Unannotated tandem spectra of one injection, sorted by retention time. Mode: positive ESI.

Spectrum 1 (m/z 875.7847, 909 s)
875.786(1000)
576.505(175)
602.522(162)
578.525(135)
575.502(89)
577.522(66)
601.515(63)
604.532(30)
858.753(24)
603.539(18)
59.062(13)
771.835(7)

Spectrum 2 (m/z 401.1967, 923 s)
401.194(1000)
296.958(224)
259.063(216)
340.964(156)
341.094(148)
343.080(134)
280.936(127)
239.000(108)
59.063(96)
383.326(89)
340.996(73)
217.017(70)
214.954(53)
340.908(50)
258.961(50)
281.048(47)
256.961(45)
289.066(41)

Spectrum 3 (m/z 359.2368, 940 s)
359.241(1000)
342.098(220)
239.000(162)
299.012(131)
217.018(84)
257.969(56)
298.949(52)
341.307(50)
256.967(32)
196.940(20)
227.058(18)
254.974(17)
240.985(15)
314.971(13)
136.922(13)
128.953(12)
267.273(12)
238.941(11)

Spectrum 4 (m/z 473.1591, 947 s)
237.083(1000)
195.035(808)
473.156(243)
116.968(163)
279.093(146)
390.974(81)
412.967(62)
134.978(35)
293.003(22)

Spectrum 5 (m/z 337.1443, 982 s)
279.092(1000)
337.143(374)
59.062(322)
201.045(251)
277.026(220)
195.036(170)
238.087(142)
216.948(142)
237.082(109)
232.971(104)
217.017(83)
116.968(79)
276.952(73)
196.041(72)
174.922(66)
143.120(55)
126.090(43)
254.986(41)

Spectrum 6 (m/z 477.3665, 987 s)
477.365(1000)
417.053(811)
59.062(443)
416.981(346)
460.286(288)
195.037(273)
217.020(264)
314.982(244)
372.949(198)
223.027(172)
357.003(163)
365.106(147)
417.160(144)
356.968(133)
345.091(131)
356.947(115)
433.038(107)
259.062(93)

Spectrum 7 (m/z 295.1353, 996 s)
237.083(1000)
195.036(968)
116.968(554)
134.979(65)
295.136(36)
196.038(28)
152.989(23)

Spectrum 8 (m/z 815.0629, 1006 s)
603.027(1000)
621.040(875)
797.057(675)
427.011(586)
815.069(483)
445.023(59)
324.908(59)
232.986(51)
184.074(47)
710.863(28)
217.018(24)
518.950(23)
411.046(22)

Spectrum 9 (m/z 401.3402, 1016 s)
401.341(1000)
296.957(210)
340.965(127)
259.064(118)
341.092(115)
59.062(89)
343.087(81)
280.937(75)
238.999(70)
281.051(61)
383.328(59)
256.966(52)
214.954(52)
340.999(50)
289.069(44)
217.019(38)
258.966(34)
269.111(32)

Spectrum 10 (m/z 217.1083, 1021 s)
98.976(1000)
158.012(881)
217.105(163)
157.020(81)
97.991(56)
54.988(48)
176.024(43)
130.908(39)
71.953(34)

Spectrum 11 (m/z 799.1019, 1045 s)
411.046(1000)
217.017(599)
605.076(312)
799.103(189)
587.057(57)
781.083(33)
393.035(31)

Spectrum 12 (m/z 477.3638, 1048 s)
477.365(1000)
417.053(659)
59.063(458)
416.978(370)
195.034(262)
372.940(254)
217.018(218)
345.094(208)
372.991(191)
356.929(174)
460.287(170)
356.958(156)
357.006(124)
283.222(116)
298.888(108)
223.031(98)
417.171(94)
417.087(87)

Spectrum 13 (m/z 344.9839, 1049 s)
262.981(1000)
344.985(843)
181.015(458)
328.083(352)
104.993(180)
199.026(151)
180.983(102)
241.072(84)
225.007(83)
138.966(74)
59.062(62)
239.001(46)
284.977(43)
165.001(42)
240.979(39)
98.980(36)
285.032(34)
285.055(32)

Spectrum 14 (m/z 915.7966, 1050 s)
915.808(1000)
721.484(181)
59.063(67)
855.534(46)
253.086(35)
855.454(32)
855.778(32)
855.891(32)
721.559(29)
857.679(28)
855.817(28)
733.791(26)
872.000(24)
857.602(24)
195.041(23)
811.896(21)
898.751(20)
855.547(20)

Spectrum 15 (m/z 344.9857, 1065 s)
262.982(1000)
344.985(871)
104.993(245)
181.015(237)
328.081(71)
199.025(71)
180.979(63)
225.007(52)
241.071(42)
285.060(23)

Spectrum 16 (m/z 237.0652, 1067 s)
116.969(1000)
195.036(837)
134.979(85)
88.937(66)
114.952(47)
98.976(45)
152.989(28)
158.996(25)

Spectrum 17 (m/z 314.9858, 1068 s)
314.985(1000)
232.992(441)
254.977(410)
256.965(248)
194.962(214)
298.275(72)
227.020(67)
98.975(66)
272.977(46)
217.020(45)
256.983(44)
116.969(42)
280.221(37)
255.052(35)
242.182(34)
149.019(34)
212.877(32)
196.919(31)

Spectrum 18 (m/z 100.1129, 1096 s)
55.057(1000)
100.113(835)
83.087(787)
53.041(30)

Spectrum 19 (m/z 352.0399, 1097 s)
232.984(1000)
293.003(583)
148.889(274)
146.873(173)
250.991(165)
352.038(138)
274.942(122)
292.032(96)
311.010(54)
231.974(43)
292.947(32)
275.108(31)
230.964(28)
311.038(25)
133.104(22)

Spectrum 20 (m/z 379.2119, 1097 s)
214.954(1000)
258.964(409)
256.965(268)
196.942(122)
257.000(115)
154.933(100)
172.944(89)
319.000(86)
232.963(79)
275.013(73)
276.971(65)
216.952(49)
257.967(48)
274.976(40)
98.976(32)
198.960(32)
220.946(31)
318.968(29)

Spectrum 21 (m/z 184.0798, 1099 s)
82.999(1000)
101.009(668)
124.025(581)
143.054(468)
184.082(170)
111.003(128)
143.024(121)
161.069(88)
142.041(39)
125.109(29)
166.125(25)
125.044(22)

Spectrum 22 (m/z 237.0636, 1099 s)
116.968(1000)
195.035(900)
98.976(234)
158.997(135)
134.978(85)
159.033(63)
88.937(53)
114.952(35)
219.051(21)
152.989(21)

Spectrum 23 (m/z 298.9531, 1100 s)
187.001(1000)
130.940(682)
238.999(481)
298.952(455)
216.950(408)
243.063(357)
257.968(297)
217.018(225)
180.977(184)
256.960(177)
98.975(177)
59.062(172)
96.948(130)
153.017(102)
219.054(94)
140.963(85)
158.995(78)
136.925(66)

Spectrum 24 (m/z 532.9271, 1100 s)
532.928(1000)
472.972(866)
374.940(645)
390.972(444)
216.948(321)
414.959(138)
412.879(123)
472.904(122)
256.959(106)
392.879(97)
412.948(85)
306.877(73)
256.970(69)
392.975(65)
408.981(61)
430.876(58)
392.939(55)
490.989(52)

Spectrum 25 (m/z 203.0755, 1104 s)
82.998(1000)
101.009(923)
143.055(699)
143.020(261)
161.064(219)
111.005(100)
203.076(97)
185.094(85)
119.019(76)
167.081(73)
155.082(57)
102.969(56)
162.005(56)
161.028(49)
101.972(46)
142.036(40)
125.073(40)
98.976(39)

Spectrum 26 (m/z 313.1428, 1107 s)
149.023(1000)
91.055(783)
313.143(272)
205.084(177)
228.901(84)
228.915(67)
59.069(49)
239.067(44)
271.934(42)
65.041(38)
192.904(35)
271.951(34)
227.174(29)
296.216(27)
112.924(24)
59.061(22)
293.007(22)
186.885(22)

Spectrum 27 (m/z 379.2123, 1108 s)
214.954(1000)
258.962(344)
256.965(211)
257.001(116)
154.932(102)
196.942(102)
319.002(77)
232.964(72)
172.944(70)
257.968(66)
275.010(63)
276.972(40)
98.976(28)
260.959(27)
216.953(27)
318.960(26)
198.959(25)
274.977(24)

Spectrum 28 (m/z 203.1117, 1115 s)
82.998(1000)
101.009(964)
143.056(703)
143.019(287)
203.109(219)
161.067(146)
111.005(107)
125.070(105)
119.021(89)
102.969(85)
161.030(81)
101.973(67)
167.076(57)
96.070(49)
167.086(47)
162.006(46)
125.024(44)
186.112(43)

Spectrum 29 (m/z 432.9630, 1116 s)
256.964(1000)
414.958(701)
372.931(416)
406.876(260)
266.951(246)
274.973(196)
414.932(153)
312.993(152)
216.954(151)
304.864(150)
312.934(143)
298.970(140)
239.000(125)
312.917(114)
374.920(104)
375.007(104)
372.971(104)
195.038(98)

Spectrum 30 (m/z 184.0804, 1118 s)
82.999(1000)
101.009(566)
124.024(560)
143.054(330)
184.083(132)
143.017(91)
111.004(90)
161.064(59)
119.019(47)
142.034(45)
125.108(33)
143.032(31)

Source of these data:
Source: Homo sapiens
Study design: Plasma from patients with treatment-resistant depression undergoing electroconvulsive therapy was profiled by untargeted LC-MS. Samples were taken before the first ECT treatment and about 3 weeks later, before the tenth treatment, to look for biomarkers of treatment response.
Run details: time: about 3 weeks, before tenth ECT; material: blood plasma; method: QTOF positive mode; clinical group: treatment-resistant depression; treatment: electroconvulsive therapy
Project: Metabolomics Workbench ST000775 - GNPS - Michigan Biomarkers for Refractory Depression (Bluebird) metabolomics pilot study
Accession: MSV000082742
